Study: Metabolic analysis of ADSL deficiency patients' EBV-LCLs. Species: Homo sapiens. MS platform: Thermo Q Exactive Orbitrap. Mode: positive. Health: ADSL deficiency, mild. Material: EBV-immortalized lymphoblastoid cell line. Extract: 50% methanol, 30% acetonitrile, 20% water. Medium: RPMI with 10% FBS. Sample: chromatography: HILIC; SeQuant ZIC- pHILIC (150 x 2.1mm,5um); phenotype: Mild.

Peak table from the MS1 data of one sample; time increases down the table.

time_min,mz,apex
10.16,193.058,2.5e5
10.16,380.337,2.4e5
10.16,130.031,2.4e5
10.16,226.050,2.2e5
10.16,207.014,8.6e4
10.18,147.086,8.8e5
10.18,147.092,7.8e5
10.18,130.058,5.4e5
10.18,130.061,3.4e5
10.18,147.101,3.1e5
10.18,695.192,2.6e5
10.18,172.074,2.3e5
10.20,293.146,4.7e5
10.20,505.160,4.0e5
10.20,85.052,1.1e5
10.22,340.154,4.3e5
10.24,80.049,2.9e5
10.24,357.180,2.9e5
10.24,122.097,2.7e5
10.24,316.131,1.3e5
10.26,147.027,8.4e5
10.26,116.034,7.9e5
10.26,513.127,4.0e5
10.26,148.061,3.3e5
10.26,301.112,3.1e5
10.26,681.176,9.3e4
10.28,147.062,7.9e5
10.28,102.074,7.5e5
10.28,423.183,5.9e5
10.28,130.038,4.5e5
10.28,323.094,3.6e5
10.28,202.180,2.8e5
10.28,126.075,2.3e5
10.28,251.054,2.2e5
10.28,88.039,1.3e5
10.28,149.077,1.3e5
10.28,125.084,1.1e5
10.28,74.024,9.3e4
10.30,87.055,7.2e5
10.30,147.127,4.1e5
